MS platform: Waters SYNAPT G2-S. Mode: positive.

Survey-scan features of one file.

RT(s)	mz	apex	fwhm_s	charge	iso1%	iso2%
590	623.374	6.3e2	25	-	-	-
590	293.173	5.8e2	80	-	-	-
590	463.073	5.5e2	17	-	-	-
590	333.152	4.6e2	240	-	-	-
590	395.088	4.5e2	20	-	-	-
590	150.977	4.3e2	32	-	-	-
590	388.851	3.3e2	77	-	-	-
590	262.113	3.3e2	52	-	-	-
590	455.276	3.2e2	23	-	-	-
590	411.117	3.2e2	45	-	-	-
594	250.178	8.8e2	36	-	-	-
594	339.251	6.6e2	40	-	-	-
594	382.314	5.0e2	42	-	-	-
594	137.072	4.8e2	88	-	-	-
594	104.071	4.7e2	70	-	-	-
594	665.297	4.1e2	23	-	-	-
594	136.049	3.7e2	65	-	-	-
594	533.220	3.3e2	35	-	-	-
599	473.305	1.1e3	12	-	-	-
599	545.401	9.0e2	28	-	-	-
599	216.837	8.7e2	85	-	-	-
599	162.103	7.1e2	57	-	-	-
599	509.343	4.9e2	32	-	-	-
599	145.106	4.6e2	116	-	-	-
599	577.247	3.8e2	45	-	-	-
599	344.135	3.4e2	28	-	-	-
599	310.835	2.2e2	36	-	-	-
602	252.877	1.1e3	33	-	-	-
602	218.108	9.6e2	208	-	-	-
602	285.204	8.0e2	237	-	-	-
602	174.082	8.0e2	65	-	-	-
602	405.172	7.7e2	233	-	-	-
602	320.864	6.5e2	81	-	-	-
602	605.399	4.7e2	25	-	-	-
602	456.841	3.2e2	20	-	-	-
602	624.759	3.2e2	28	-	-	-
602	143.959	3.0e2	76	-	-	-
606	301.075	2.6e3	105	1	20	-
606	261.110	2.2e3	129	-	-	-
606	236.168	1.2e3	32	-	-	-
606	233.079	1.2e3	70	-	-	-
606	421.233	1.2e3	28	-	-	-
606	332.331	1.2e3	233	-	-	-
606	230.248	1.2e3	228	-	-	-
606	182.058	1.1e3	161	-	-	-
606	176.119	1.0e3	15	-	-	-
606	215.089	8.4e2	240	-	-	-
606	405.175	7.7e2	56	-	-	-
606	373.221	5.7e2	56	-	-	-
606	307.187	5.5e2	53	-	-	-
606	259.116	5.3e2	112	-	-	-
606	201.111	4.9e2	113	-	-	-
606	377.121	4.5e2	25	-	-	-
606	192.139	4.3e2	53	-	-	-
606	293.210	4.2e2	28	-	-	-
606	139.087	4.0e2	56	-	-	-
606	258.822	4.0e2	89	-	-	-
606	349.184	3.4e2	36	-	-	-
606	277.105	3.3e2	45	-	-	-
606	265.141	3.3e2	48	-	-	-
606	259.094	3.0e2	45	-	-	-
610	273.094	1.7e3	245	-	-	-
610	216.127	6.9e2	97	-	-	-
610	481.292	6.7e2	16	-	-	-
610	304.299	5.2e2	213	-	-	-
610	180.113	4.1e2	145	-	-	-
610	192.114	2.6e2	60	-	-	-
610	164.082	2.6e2	56	-	-	-
610	179.118	2.4e2	23	-	-	-
610	375.250	2.3e2	32	-	-	-
614	284.295	9.3e2	25	-	-	-
614	385.234	9.1e2	40	-	-	-
614	531.351	7.7e2	40	-	-	-
614	336.838	6.0e2	108	-	-	-
614	692.831	4.3e2	73	-	-	-
614	818.770	3.2e2	48	-	-	-
614	261.147	2.5e2	43	-	-	-
619	339.287	1.6e3	12	-	-	-
619	737.498	9.6e2	20	-	-	-
619	679.457	9.4e2	56	-	-	-
619	173.154	6.0e2	56	-	-	-
619	325.274	5.7e2	33	-	-	-
619	151.087	4.5e2	109	-	-	-
619	427.210	4.3e2	35	-	-	-
619	705.509	4.1e2	71	-	-	-
619	488.784	3.4e2	32	-	-	-
619	844.784	3.3e2	32	-	-	-
619	524.824	3.1e2	28	-	-	-
619	187.145	3.0e2	88	-	-	-
619	556.857	2.9e2	41	-	-	-
619	114.894	2.5e2	28	-	-	-
619	362.151	2.5e2	40	-	-	-
619	345.188	2.4e2	61	-	-	-
619	162.113	2.3e2	33	-	-	-
622	343.173	4.9e2	60	-	-	-
622	589.891	4.8e2	28	-	-	-
622	284.824	3.1e2	56	-	-	-
622	188.119	2.7e2	36	-	-	-
627	261.131	1.2e3	250	-	-	-
627	224.030	7.1e2	153	-	-	-
627	560.370	6.9e2	23	-	-	-
627	216.129	5.0e2	121	-	-	-
627	786.814	3.8e2	40	-	-	-
627	682.802	3.3e2	96	-	-	-
627	144.928	2.8e2	85	-	-	-
627	273.130	2.7e2	68	-	-	-
627	136.076	2.4e2	20	-	-	-
627	232.170	2.1e2	28	-	-	-
630	213.146	1.0e3	240	-	-	-
630	301.162	1.0e3	121	-	-	-
630	634.874	5.4e2	101	-	-	-
630	305.156	4.7e2	156	-	-	-
630	214.156	4.6e2	56	-	-	-
630	163.124	3.8e2	40	-	-	-
630	155.156	2.8e2	32	-	-	-
630	184.112	2.7e2	41	-	-	-
630	172.113	2.7e2	48	-	-	-
634	257.136	1.5e3	248	-	-	-
634	179.064	1.4e3	253	-	-	-
634	178.123	5.1e2	73	-	-	-
634	776.794	5.1e2	40	-	-	-
634	229.105	4.5e2	84	-	-	-
634	164.144	4.4e2	144	-	-	-
634	165.102	4.1e2	221	-	-	-
634	770.852	3.8e2	81	-	-	-
634	352.813	3.4e2	25	-	-	-
634	488.871	3.3e2	76	-	-	-
634	264.845	3.0e2	84	-	-	-
634	445.168	2.8e2	73	-	-	-
634	399.248	2.3e2	31	-	-	-
639	589.392	1.0e3	20	-	-	-
639	221.075	4.0e2	61	-	-	-
639	507.361	3.7e2	23	-	-	-
639	705.130	3.5e2	73	-	-	-
639	361.245	2.6e2	23	-	-	-
642	780.148	6.0e2	41	1	77	-
642	229.068	4.4e2	144	-	-	-
642	178.134	4.2e2	168	-	-	-
642	164.107	3.1e2	68	-	-	-
642	172.153	3.1e2	51	-	-	-
642	227.124	3.0e2	48	-	-	-
642	138.055	3.0e2	48	-	-	-
647	199.181	1.3e3	257	1	20	-
647	280.097	5.9e2	36	-	-	-
647	167.118	4.8e2	120	-	-	-
647	449.198	4.1e2	175	-	-	-
647	509.325	3.7e2	35	-	-	-
647	787.587	3.6e2	56	-	-	-
647	135.092	3.5e2	107	-	-	-
647	376.219	3.0e2	64	-	-	-
647	194.130	2.9e2	48	-	-	-
650	354.285	5.7e2	96	-	-	-
650	624.846	3.7e2	20	-	-	-
650	472.810	3.3e2	71	-	-	-
655	109.077	8.4e2	253	-	-	-
655	708.807	6.0e2	124	-	-	-
655	274.170	5.5e2	180	-	-	-
655	274.873	5.4e2	64	-	-	-
655	227.127	4.5e2	61	-	-	-
655	556.857	4.0e2	84	-	-	-
655	161.108	3.9e2	113	-	-	-
655	691.487	3.8e2	33	-	-	-
655	118.066	3.5e2	60	-	-	-
655	152.023	2.8e2	36	-	-	-
655	240.004	2.6e2	44	-	-	-
658	375.214	1.4e3	241	-	-	-
658	759.220	5.6e2	28	-	-	-
658	758.218	5.6e2	41	-	-	-
658	350.263	2.8e2	33	-	-	-
658	175.085	2.8e2	25	-	-	-
658	634.883	2.6e2	36	-	-	-
658	225.110	2.3e2	48	-	-	-
662	245.100	1.1e3	248	-	-	-
662	514.875	8.8e2	76	-	-	-
662	150.103	7.8e2	163	-	-	-
662	207.111	6.9e2	166	-	-	-
662	187.095	6.5e2	124	-	-	-
662	255.122	5.4e2	201	-	-	-
662	598.834	5.2e2	119	-	-	-
662	153.102	5.2e2	69	-	-	-
662	178.159	3.7e2	87	-	-	-
662	258.140	3.5e2	40	-	-	-
667	571.408	2.2e3	12	-	-	-
667	591.390	1.3e3	16	-	-	-
667	111.092	1.0e3	213	-	-	-
667	135.003	6.9e2	225	-	-	-
667	640.823	4.9e2	89	-	-	-
667	318.124	4.8e2	191	-	-	-
667	504.845	4.8e2	156	-	-	-
667	734.800	4.4e2	112	-	-	-
667	190.912	4.2e2	168	-	-	-
667	289.150	3.8e2	28	-	-	-
667	259.095	3.3e2	44	-	-	-
667	590.806	3.0e2	56	-	-	-
667	808.743	2.9e2	68	-	-	-
667	130.160	2.7e2	31	-	-	-
667	165.049	2.6e2	51	-	-	-
670	786.823	5.0e2	160	-	-	-
670	430.389	4.1e2	84	-	-	-
670	178.098	4.0e2	87	-	-	-
